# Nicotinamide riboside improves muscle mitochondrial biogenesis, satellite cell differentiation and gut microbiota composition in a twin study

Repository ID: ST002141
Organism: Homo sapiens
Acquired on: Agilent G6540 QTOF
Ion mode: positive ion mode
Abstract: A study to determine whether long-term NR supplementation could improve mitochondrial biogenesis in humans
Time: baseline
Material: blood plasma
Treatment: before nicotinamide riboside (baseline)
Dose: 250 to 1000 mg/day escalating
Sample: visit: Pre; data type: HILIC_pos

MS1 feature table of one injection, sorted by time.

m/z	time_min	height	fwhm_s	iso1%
601.519	3.10	4.7e2	7	-
398.374	3.10	4.4e2	10	-
160.132	3.10	4.0e2	13	-
231.169	3.11	5.7e2	7	-
289.290	3.11	4.3e2	9	-
125.938	3.12	8.4e2	3	-
333.299	3.12	5.8e2	15	-
422.347	3.12	5.0e2	7	-
195.149	3.12	4.7e2	4	-
199.181	3.12	4.2e2	7	-
498.397	3.12	3.9e2	14	-
86.908	3.13	1.4e3	5	-
520.334	3.13	5.0e2	6	-
250.177	3.13	4.6e2	9	-
234.222	3.13	4.4e2	13	-
127.935	3.13	4.0e2	5	-
571.461	3.14	8.4e2	37	-
351.331	3.14	7.3e2	6	-
147.982	3.14	5.6e2	6	-
354.339	3.14	4.3e2	7	-
132.102	3.15	1.9e3	11	-
384.345	3.15	1.0e3	11	-
266.222	3.15	7.5e2	11	-
628.499	3.15	6.7e2	23	-
114.055	3.15	6.4e2	9	-
226.178	3.15	5.7e2	5	-
237.232	3.15	5.6e2	14	-
708.495	3.15	4.8e2	49	-
105.042	3.15	4.1e2	6	-
372.274	3.15	3.9e2	24	-
139.050	3.16	5.9e2	7	-
181.133	3.16	5.2e2	17	-
229.198	3.16	5.2e2	18	-
157.134	3.17	5.0e2	17	-
213.198	3.17	4.6e2	9	-
309.294	3.17	4.5e2	9	-
497.424	3.18	9.6e2	9	-
385.349	3.18	3.9e2	5	-
223.216	3.18	3.9e2	12	-
575.503	3.19	4.2e2	3	-
312.327	3.21	7.3e2	5	-
174.124	3.22	5.3e2	15	-
144.102	3.23	2.0e3	4	-
227.174	3.23	1.1e3	12	-
60.080	3.23	5.9e2	5	-
470.393	3.23	4.0e2	4	-
243.210	3.24	5.6e2	4	-
425.368	3.24	5.6e2	9	-
440.379	3.24	3.9e2	4	-
440.356	3.24	3.8e2	6	-
336.314	3.25	1.0e3	12	-
319.284	3.25	5.5e2	17	-
209.165	3.25	4.8e2	4	-
256.175	3.25	3.8e2	4	-
266.153	3.26	1.3e3	3	-
112.896	3.26	1.1e3	2	-
243.288	3.26	8.9e2	8	-
190.913	3.26	8.7e2	3	-
358.835	3.27	1.0e3	3	-
701.409	3.27	1.0e3	4	61
274.873	3.27	9.8e2	2	-
422.303	3.27	8.7e2	5	32
280.820	3.27	5.5e2	2	-
195.149	3.27	4.2e2	4	-
376.298	3.28	1.0e3	3	-
131.162	3.28	4.5e2	12	-
711.658	3.28	4.4e2	7	-
189.053	3.29	1.0e3	6	-
575.491	3.29	7.1e2	10	-
142.088	3.29	5.0e2	4	-
162.128	3.29	4.9e2	5	-
1130.459	3.30	2.1e3	7	52
376.806	3.30	1.0e3	7	-
882.574	3.30	9.4e2	7	-
1090.478	3.30	9.4e2	6	-
965.536	3.30	9.2e2	6	-
1175.442	3.30	7.8e2	5	-
466.292	3.30	6.7e2	10	-
357.240	3.30	6.3e2	9	-
577.370	3.30	5.9e2	7	-
635.413	3.30	5.9e2	12	-
183.006	3.30	5.4e2	4	-
265.134	3.30	5.0e2	7	-
417.277	3.30	4.1e2	4	-
712.652	3.31	2.4e3	7	22
1384.339	3.31	2.1e3	6	38
371.256	3.31	1.8e3	8	-
1047.496	3.31	1.2e3	6	-
1302.378	3.31	1.1e3	6	-
1050.495	3.31	1.1e3	7	27
1466.305	3.31	1.0e3	6	-
798.612	3.31	9.4e2	7	-
1258.401	3.31	8.3e2	6	63
1383.340	3.31	8.1e2	5	-
1425.324	3.31	6.5e2	5	-
1511.284	3.31	6.1e2	5	68
233.077	3.31	5.9e2	5	-
1509.275	3.31	4.2e2	6	-
1468.301	3.32	1.9e3	6	37
1214.421	3.32	1.6e3	6	62
